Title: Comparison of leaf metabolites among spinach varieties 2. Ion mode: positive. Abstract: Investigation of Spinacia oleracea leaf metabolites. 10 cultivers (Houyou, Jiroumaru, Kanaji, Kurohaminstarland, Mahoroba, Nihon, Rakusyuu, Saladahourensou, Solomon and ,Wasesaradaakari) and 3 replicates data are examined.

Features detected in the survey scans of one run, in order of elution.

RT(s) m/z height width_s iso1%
2876 552.853 1.3e4 9 -
2876 460.710 1.2e4 12 -
2876 359.729 1.2e4 63 -
2876 215.843 1.2e4 56 -
2876 425.271 1.2e4 12 -
2876 359.741 1.1e4 23 -
2876 376.033 1.1e4 24 -
2878 539.592 1.5e4 75 -
2878 539.611 1.2e4 14 -
2878 215.841 1.1e4 59 -
2881 552.814 2.0e4 9 -
2881 502.560 1.6e4 12 -
2881 425.245 1.3e4 14 -
2881 460.680 1.1e4 14 -
2881 394.865 1.1e4 14 -
2883 789.730 2.3e4 7 -
2883 394.871 1.5e4 18 -
2883 269.799 1.2e4 93 -
2883 188.019 1.0e4 143 -
2885 1381.989 2.1e4 11 -
2885 353.269 1.6e4 9 -
2887 693.449 1.3e4 94 -
2889 551.352 1.3e4 16 -
2890 614.249 2.9e4 33 -
2892 236.185 2.5e4 26 -
2892 541.614 2.0e4 27 -
2892 1382.021 2.0e4 11 -
2894 691.037 2.6e4 11 -
2894 614.257 2.4e4 11 -
2894 394.887 1.6e4 11 -
2894 460.695 1.4e4 13 -
2894 368.560 1.1e4 18 -
2900 691.027 3.2e4 20 -
2900 394.877 2.3e4 11 -
2900 368.552 1.8e4 38 -
2902 552.823 2.6e4 36 -
2902 425.251 2.0e4 11 -
2902 502.568 2.0e4 53 -
2902 460.688 1.9e4 13 -
2902 921.348 1.8e4 15 -
2902 269.801 1.3e4 133 -
2902 378.030 1.2e4 20 39
2903 840.501 2.1e4 115 -
2905 1105.662 1.2e4 13 -
2907 691.046 3.2e4 16 -
2907 614.267 3.1e4 16 -
2907 502.586 1.9e4 16 -
2907 394.890 1.8e4 13 -
2907 460.703 1.7e4 7 -
2907 695.465 1.3e4 103 49
2911 236.184 2.4e4 16 -
2911 541.615 1.5e4 27 -
2912 497.343 1.6e4 11 -
2912 378.031 1.2e4 18 -
2914 552.812 1.9e4 21 -
2916 382.030 1.3e4 125 -
2916 541.273 1.0e4 16 -
2918 856.523 3.3e4 115 -
2918 502.559 1.5e4 16 -
2918 460.695 1.5e4 16 -
2918 394.883 1.4e4 20 -
2918 539.602 1.4e4 63 -
2918 215.842 1.1e4 86 -
2918 179.868 1.0e4 93 -
2919 691.030 3.2e4 16 -
2919 1382.016 2.0e4 12 -
2919 359.735 1.5e4 110 -
2923 425.242 1.5e4 14 -
2925 403.233 3.5e4 9 -
2926 691.010 2.3e4 17 -
2926 614.235 2.2e4 23 -
2926 812.418 1.5e4 42 -
2926 522.356 1.4e4 30 -
2926 394.867 1.3e4 28 -
2928 1381.992 1.8e4 16 -
2928 921.345 1.8e4 10 -
2928 359.728 1.1e4 86 -
2930 1105.615 2.0e4 23 -
2930 552.815 2.0e4 7 -
2930 359.741 1.2e4 14 -
2930 551.854 1.1e4 12 -
2930 215.842 1.0e4 156 -
2932 1230.159 1.2e4 110 -
2933 497.344 1.9e4 30 -
2933 552.839 1.3e4 10 -
2935 614.254 2.7e4 32 -
2935 502.573 1.6e4 32 -
2935 460.697 1.4e4 16 -
2935 539.582 1.2e4 33 -
2937 552.832 2.1e4 35 -
2937 425.259 2.0e4 12 -
2937 394.884 2.0e4 10 -
2937 368.558 1.5e4 10 -
2940 391.285 2.4e4 30 -
2940 552.810 2.3e4 11 -
2940 376.033 1.4e4 17 -
2940 539.608 1.2e4 26 -
2940 378.031 1.1e4 28 -
2942 614.228 2.8e4 9 -
2942 789.717 2.2e4 9 -
2942 394.868 1.9e4 7 -
2942 1381.966 1.8e4 11 -
2942 502.556 1.7e4 11 -
2942 460.675 1.6e4 7 -
2942 497.344 1.4e4 20 -
2942 368.544 1.1e4 14 -
2942 469.354 1.0e4 16 -
2944 394.862 1.7e4 16 -
2944 394.856 1.2e4 12 -
2948 614.271 1.1e4 14 -
2949 690.989 1.3e4 14 -
2951 1229.658 1.2e4 51 -
2953 691.000 2.6e4 32 -
2953 368.538 1.1e4 18 -
2953 541.617 1.1e4 18 -
2953 812.919 1.0e4 21 -
2955 1361.253 1.3e4 7 -
2956 425.247 1.9e4 25 -
2958 1230.659 1.2e4 13 -
2960 857.527 1.5e4 90 -
2960 425.240 1.3e4 14 -
2960 394.867 1.2e4 14 -
2962 469.354 1.0e4 24 -
2964 376.033 1.2e4 42 -
2966 691.014 3.1e4 38 -
2966 614.238 3.0e4 29 -
2966 789.731 2.7e4 34 -
2966 552.816 2.3e4 23 -
2966 1066.566 1.8e4 16 104
2967 394.874 1.8e4 11 -
2967 368.550 1.3e4 15 -
2969 1381.986 1.8e4 13 -
2969 425.253 1.6e4 24 -
2971 236.185 2.5e4 16 -
2971 617.421 2.3e4 27 44
2971 382.030 1.0e4 31 -
2973 633.416 1.7e4 24 42
2975 614.273 1.4e4 13 -
2975 817.512 1.1e4 88 -
2978 599.410 3.7e4 31 52
2978 614.216 2.2e4 9 -
2978 552.796 1.9e4 9 -
2980 378.030 1.0e4 26 -
2982 834.539 1.5e4 13 60
2982 539.584 1.3e4 20 -
2982 368.553 1.1e4 61 -
2984 1233.659 1.1e4 13 -
2986 691.036 2.6e4 29 -
2986 552.838 2.1e4 17 -
2986 502.581 1.4e4 20 -
2986 368.562 1.2e4 8 -
2986 1250.688 1.2e4 17 85
2988 691.050 3.0e4 9 -
2988 425.263 1.9e4 9 -
2989 460.692 1.6e4 38 -
2989 378.030 1.3e4 11 -
2993 614.246 3.1e4 55 -
2993 552.825 2.3e4 13 -
2997 394.876 1.9e4 22 -
2997 425.251 1.8e4 16 -
2997 502.567 1.4e4 18 -
2998 378.030 1.0e4 11 -
3000 583.415 1.3e4 14 -
3002 394.870 1.7e4 14 -
3004 614.253 1.9e4 46 -
3006 376.033 1.1e4 20 -
3008 394.884 1.6e4 21 -
3008 368.559 1.1e4 16 -
3009 425.261 1.6e4 13 -
3011 614.237 2.7e4 13 -
3011 502.558 1.5e4 23 -
3011 460.680 1.4e4 23 -
3013 382.030 1.2e4 33 -
3015 702.214 1.5e4 14 59
3015 539.607 1.3e4 45 -
3016 1105.643 2.2e4 53 -
3016 460.699 1.9e4 56 -
3016 359.729 1.3e4 114 -
3018 691.042 3.4e4 42 -
3018 614.263 3.4e4 35 -
3018 552.838 2.9e4 35 -
3018 394.887 2.7e4 17 -
3018 789.760 2.6e4 51 -
3018 502.581 2.2e4 35 -
3018 425.262 2.0e4 28 -
3018 381.036 1.8e4 116 -
3018 359.736 1.5e4 55 -
3018 368.561 1.5e4 28 -
3018 539.597 1.5e4 121 -
3018 378.031 1.4e4 16 -
3018 269.802 1.4e4 196 -
3018 215.842 1.2e4 149 -
3018 1038.484 1.2e4 30 66
3018 376.033 1.1e4 22 -
3020 618.429 2.9e4 12 -
3020 1105.665 2.5e4 21 -
3020 425.267 1.9e4 7 -
3020 394.892 1.8e4 10 -
3020 601.426 1.5e4 7 -
3020 179.869 1.5e4 77 -
3020 469.354 1.4e4 19 -
3020 189.018 1.3e4 85 -
3020 368.566 1.2e4 17 -
3020 616.408 1.1e4 26 -
3021 188.019 1.3e4 39 -
3023 691.029 3.1e4 19 -
3023 552.828 2.6e4 32 -
3023 502.573 1.8e4 12 -
3025 539.590 1.5e4 70 -
3025 359.742 1.2e4 10 -
3025 179.869 1.1e4 104 -
3025 1106.669 1.1e4 22 -
3027 812.419 1.4e4 58 -
3027 610.212 1.1e4 28 -
3028 425.255 1.8e4 17 -
3028 663.454 1.5e4 24 41
3030 425.267 1.4e4 31 -
3032 378.031 1.2e4 17 -
3032 541.614 1.1e4 45 -
3032 612.208 1.1e4 66 -
3032 856.523 1.1e4 17 -
3034 897.627 3.0e4 75 59
3034 552.823 2.3e4 5 -
3034 614.244 2.2e4 5 -
3035 1065.634 1.0e4 73 -
3039 732.562 2.5e4 17 46
3041 789.776 1.9e4 16 -
3041 552.856 1.7e4 19 -
3041 394.896 1.6e4 16 -
3041 425.272 1.4e4 21 -
3041 460.711 1.2e4 16 -
3042 691.055 2.9e4 7 -
3042 614.268 2.7e4 14 -
3042 614.278 2.2e4 19 -
3042 1105.665 2.1e4 7 -
3042 502.594 1.5e4 22 -
3042 394.891 1.4e4 16 -
3042 502.587 1.3e4 28 -
3042 835.542 1.1e4 84 -
3042 1361.256 1.1e4 19 -
3044 269.803 1.4e4 113 -
3044 552.849 1.3e4 26 -
3044 368.565 1.0e4 16 -
3046 552.834 2.6e4 29 -
3046 425.262 1.7e4 17 -
3046 817.513 1.5e4 22 -
3046 269.806 1.0e4 16 -
3049 382.030 1.2e4 26 -
3049 376.033 1.0e4 29 -
3051 552.828 2.3e4 15 -
3051 635.432 1.3e4 19 -
3053 691.032 3.2e4 9 -
3053 614.252 3.2e4 12 -
3053 789.746 2.5e4 12 -
3053 601.426 2.4e4 10 -
3053 617.421 2.3e4 14 -
3053 921.364 2.0e4 22 -
3053 1105.627 1.8e4 15 -
3053 898.630 1.5e4 33 -
3053 930.614 1.2e4 19 -
3053 764.538 1.1e4 47 -
3055 618.429 3.1e4 16 -
3055 460.693 2.0e4 16 -
3055 378.030 1.0e4 19 -
3056 394.869 1.7e4 9 -
3056 541.616 1.5e4 19 -
3056 691.001 1.4e4 5 -
3056 502.555 1.3e4 10 -
3056 539.603 1.3e4 26 -
3060 1141.656 2.7e4 264 -
3060 834.540 2.5e4 71 -
3063 236.185 3.5e4 89 -
3063 368.548 1.9e4 38 -
3063 469.354 1.3e4 41 -
3063 215.842 1.3e4 171 -
3063 378.031 1.2e4 19 -
3065 691.035 2.8e4 12 -
3065 460.692 1.5e4 15 -
3066 502.570 1.7e4 28 -
3066 394.887 1.1e4 12 -
3068 691.048 2.4e4 7 -
3068 614.266 2.2e4 10 -
3068 381.036 1.9e4 26 -
3068 789.766 1.8e4 10 -
3068 502.584 1.6e4 9 -
3070 269.803 1.2e4 158 -
3072 789.727 2.5e4 26 -
3073 425.251 1.6e4 16 -
3075 691.023 2.8e4 35 -
3075 394.876 1.8e4 21 -
3077 1381.983 2.2e4 40 -
3077 460.684 2.1e4 33 -
3077 425.247 2.0e4 26 -
3077 1105.606 1.9e4 30 -
3077 269.801 1.5e4 114 -
3077 1097.702 1.2e4 12 -
3079 601.426 3.3e4 16 -
3079 614.228 3.0e4 12 -
3079 619.438 2.5e4 19 45
3079 552.804 2.2e4 11 -
3080 757.525 3.2e4 21 -
3080 617.421 1.9e4 25 -
3080 1142.655 1.1e4 71 -
3080 845.589 1.1e4 21 -
3082 691.014 3.4e4 40 -
3082 552.816 2.6e4 26 -
3082 618.429 2.6e4 19 39
3082 460.678 1.8e4 21 -
3084 614.238 3.1e4 24 -
3084 394.873 2.4e4 45 -
3084 394.867 1.9e4 19 -
3084 813.491 1.9e4 21 56
3084 502.562 1.9e4 24 -
3084 898.552 1.4e4 18 -
3084 359.731 1.3e4 91 -
3084 1383.805 1.2e4 23 94
3084 539.585 1.1e4 56 -
3086 921.345 2.0e4 19 -
3086 758.529 1.9e4 16 -
3086 806.577 1.6e4 30 51
3086 359.735 1.4e4 138 -
3086 376.033 1.2e4 25 -
3087 541.282 3.0e4 42 -
3087 1197.678 1.3e4 23 130
3089 789.737 2.1e4 21 -
3089 382.030 1.3e4 45 -
3091 690.980 1.7e4 7 -
3091 614.207 1.5e4 12 -
3091 425.224 1.1e4 10 -
3091 1361.255 1.0e4 16 -
3093 690.999 3.3e4 12 -
3093 552.802 2.6e4 14 -
3093 394.860 2.4e4 9 -
3093 1126.686 1.8e4 70 -
3096 236.184 3.0e4 24 -
3096 502.550 1.9e4 12 -
3096 1123.619 1.4e4 246 -
3098 359.740 1.3e4 66 -
3101 691.042 3.3e4 7 -
3101 614.262 3.0e4 9 -
3101 394.887 2.2e4 9 -
3101 789.758 2.1e4 21 -
3101 921.378 1.9e4 19 -
3101 834.539 1.9e4 24 47
3101 425.263 1.8e4 10 -
3101 502.580 1.6e4 23 -
3101 269.805 1.2e4 19 -
3101 1106.161 1.1e4 16 -
3103 368.561 1.6e4 23 -
3105 691.059 2.4e4 7 -
3105 614.278 2.3e4 16 -
3105 789.778 1.8e4 10 -
3107 502.562 1.4e4 12 -
3107 378.031 1.3e4 17 -
3108 691.024 3.4e4 7 -
3108 541.282 3.2e4 20 -
3108 614.247 3.1e4 7 -
3108 552.823 2.8e4 7 -
3108 921.359 2.0e4 16 -
3108 394.880 1.9e4 9 -
3108 812.417 1.5e4 42 -
3112 552.834 2.2e4 12 -
3112 381.036 1.9e4 139 -
3112 460.697 1.6e4 12 -
3112 1147.755 1.0e4 55 -
3114 1090.641 1.2e4 25 -
3114 382.030 1.2e4 47 -
3115 1346.215 1.9e4 18 -
3115 502.573 1.4e4 13 -
3115 1093.591 1.3e4 20 -
3117 552.808 2.6e4 12 -
3119 585.452 2.8e4 20 -
3119 1071.607 2.3e4 21 58
3119 1109.565 1.2e4 28 68
3121 614.233 2.8e4 11 -
3122 747.504 1.3e4 13 -
3122 619.437 1.0e4 11 -
3124 1089.638 2.9e4 28 -
3126 732.562 2.7e4 23 43
3126 921.346 2.0e4 51 -
3126 502.568 1.9e4 37 -
3128 691.053 1.9e4 5 -
3128 541.616 1.5e4 32 -
3128 614.270 1.4e4 16 -
3130 368.552 1.2e4 32 -
3130 585.429 1.1e4 14 -
3131 615.499 1.8e4 24 -
3133 956.630 2.6e4 23 -
3133 789.748 2.5e4 14 -
3133 425.261 1.7e4 9 -
3133 616.503 1.2e4 12 -
3135 1381.979 2.3e4 49 -
3135 1146.753 1.4e4 53 -
3135 378.031 1.4e4 25 -
3135 179.869 1.3e4 118 -
3135 376.033 1.1e4 14 -
3135 327.654 1.1e4 35 -
3137 614.256 3.2e4 18 -
3137 425.257 1.6e4 35 -
3137 215.843 1.2e4 188 -
